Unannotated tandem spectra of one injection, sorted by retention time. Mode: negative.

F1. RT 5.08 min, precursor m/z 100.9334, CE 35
m/z | Rel. Int.
57.034 | 0.535
64.012 | 0.465
67.511 | 0.478
72.116 | 0.413
76.435 | 0.432
92.690 | 0.422
100.933 | 1.000

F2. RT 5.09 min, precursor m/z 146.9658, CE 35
m/z | Rel. Int.
61.988 | 1.000

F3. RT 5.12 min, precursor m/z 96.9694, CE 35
m/z | Rel. Int.
78.959 | 0.577
79.957 | 1.000

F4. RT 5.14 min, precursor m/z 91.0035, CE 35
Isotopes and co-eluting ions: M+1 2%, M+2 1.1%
m/z | Rel. Int.
56.054 | 0.938
57.842 | 0.843
68.211 | 0.926
71.055 | 0.924
73.413 | 0.838
79.947 | 1.000

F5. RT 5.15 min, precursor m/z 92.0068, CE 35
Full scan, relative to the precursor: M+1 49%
m/z | Rel. Int.
50.093 | 0.959
53.762 | 0.941
55.860 | 0.782
59.632 | 0.814
60.996 | 0.889
60.998 | 1.000
69.216 | 0.832
71.410 | 0.793
75.406 | 0.785
87.881 | 0.792

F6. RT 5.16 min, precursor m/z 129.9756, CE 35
m/z | Rel. Int.
61.988 | 1.000
88.040 | 0.080

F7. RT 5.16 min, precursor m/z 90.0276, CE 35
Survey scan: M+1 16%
m/z | Rel. Int.
58.985 | 0.234
71.014 | 0.307
90.028 | 1.000

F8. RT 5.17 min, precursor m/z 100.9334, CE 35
m/z | Rel. Int.
50.619 | 0.751
52.226 | 0.734
55.429 | 0.661
55.675 | 0.693
55.719 | 1.000
56.946 | 0.712
58.118 | 0.653
62.991 | 0.722
82.458 | 0.646
100.933 | 0.947

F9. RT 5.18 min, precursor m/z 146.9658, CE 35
m/z | Rel. Int.
61.988 | 1.000

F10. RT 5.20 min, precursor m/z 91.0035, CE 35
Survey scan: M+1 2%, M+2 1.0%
m/z | Rel. Int.
55.471 | 0.859
57.856 | 1.000
59.466 | 0.956
75.033 | 0.917
84.341 | 0.974

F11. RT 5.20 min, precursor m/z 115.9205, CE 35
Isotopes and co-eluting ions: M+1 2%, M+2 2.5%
m/z | Rel. Int.
50.512 | 0.061
55.817 | 0.060
63.487 | 0.074
67.856 | 0.062
76.611 | 0.069
80.515 | 0.070
85.619 | 0.075
97.931 | 0.087
99.925 | 1.000
105.699 | 0.067
111.242 | 0.077
113.799 | 0.062
115.920 | 0.783

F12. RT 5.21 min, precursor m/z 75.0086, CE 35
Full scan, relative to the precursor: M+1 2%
m/z | Rel. Int.
59.011 | 0.073
75.008 | 1.000

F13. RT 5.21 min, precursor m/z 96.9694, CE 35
m/z | Rel. Int.
78.959 | 0.563
79.957 | 1.000

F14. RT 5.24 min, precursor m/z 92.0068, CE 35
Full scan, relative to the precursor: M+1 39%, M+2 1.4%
m/z | Rel. Int.
57.534 | 0.860
70.287 | 1.000
80.498 | 0.835
81.467 | 0.818

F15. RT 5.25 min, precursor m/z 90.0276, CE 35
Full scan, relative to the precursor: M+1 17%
m/z | Rel. Int.
71.014 | 0.237
81.117 | 0.275
85.020 | 0.275
90.028 | 1.000

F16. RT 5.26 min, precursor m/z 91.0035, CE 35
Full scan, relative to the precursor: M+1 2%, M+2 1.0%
m/z | Rel. Int.
51.850 | 1.000
54.338 | 0.888
57.285 | 0.961
65.015 | 0.890
78.952 | 0.916

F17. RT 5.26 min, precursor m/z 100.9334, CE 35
m/z | Rel. Int.
72.368 | 0.496
72.801 | 0.453
86.084 | 0.534
87.751 | 0.469
100.933 | 1.000

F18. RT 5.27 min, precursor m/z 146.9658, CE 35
m/z | Rel. Int.
61.988 | 1.000
102.932 | 0.040

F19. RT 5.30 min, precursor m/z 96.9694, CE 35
m/z | Rel. Int.
78.959 | 0.574
79.957 | 1.000

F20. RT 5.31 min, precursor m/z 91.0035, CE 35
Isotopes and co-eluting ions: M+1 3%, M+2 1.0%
m/z | Rel. Int.
53.257 | 0.999
53.716 | 0.816
56.071 | 0.786
77.813 | 1.000
78.276 | 0.925

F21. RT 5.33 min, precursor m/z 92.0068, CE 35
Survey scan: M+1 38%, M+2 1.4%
m/z | Rel. Int.
50.669 | 1.000
52.706 | 0.717
73.795 | 0.825
74.314 | 0.817
77.874 | 0.847
79.477 | 0.795
82.020 | 0.783
86.582 | 0.850

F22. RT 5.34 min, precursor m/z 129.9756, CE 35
m/z | Rel. Int.
61.988 | 1.000
88.040 | 0.069

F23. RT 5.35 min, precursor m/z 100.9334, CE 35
m/z | Rel. Int.
66.326 | 0.341
67.367 | 0.316
87.774 | 0.342
94.383 | 0.295
100.933 | 1.000

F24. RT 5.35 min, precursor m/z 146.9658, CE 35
m/z | Rel. Int.
61.988 | 1.000

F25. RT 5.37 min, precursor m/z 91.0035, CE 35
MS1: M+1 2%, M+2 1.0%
m/z | Rel. Int.
58.060 | 0.857
67.128 | 0.882
67.173 | 1.000
71.108 | 0.958
76.408 | 0.872
89.212 | 0.871

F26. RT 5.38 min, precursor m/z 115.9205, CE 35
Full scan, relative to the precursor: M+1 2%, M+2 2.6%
m/z | Rel. Int.
97.931 | 0.114
98.024 | 0.067
99.925 | 1.000
112.986 | 0.063
115.920 | 0.718

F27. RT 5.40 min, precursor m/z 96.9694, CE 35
m/z | Rel. Int.
78.959 | 0.608
79.957 | 1.000

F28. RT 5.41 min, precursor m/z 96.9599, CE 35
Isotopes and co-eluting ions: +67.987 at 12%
m/z | Rel. Int.
78.959 | 0.235
79.957 | 0.468
96.960 | 1.000

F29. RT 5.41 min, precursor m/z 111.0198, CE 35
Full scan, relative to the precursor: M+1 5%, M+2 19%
m/z | Rel. Int.
51.523 | 0.192
59.611 | 0.204
60.554 | 0.205
73.490 | 0.211
76.495 | 0.194
79.654 | 0.200
101.496 | 0.233
105.300 | 0.244
111.020 | 1.000

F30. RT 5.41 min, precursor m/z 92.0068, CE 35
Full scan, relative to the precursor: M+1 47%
m/z | Rel. Int.
51.538 | 0.802
57.905 | 1.000
72.148 | 0.861
82.947 | 0.836
87.815 | 0.822

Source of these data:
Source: Homo sapiens
MS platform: Thermo Fusion Tribrid Orbitrap
This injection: treatment: none (non-IBD control); material: colon biopsy; clinical group: non-IBD control; factor: Control; chromatography: Reversed phase; ACQUITY UPLC CSH C18 (100 x 1 mm, 1.7 um); sample source: Biopsy
Project: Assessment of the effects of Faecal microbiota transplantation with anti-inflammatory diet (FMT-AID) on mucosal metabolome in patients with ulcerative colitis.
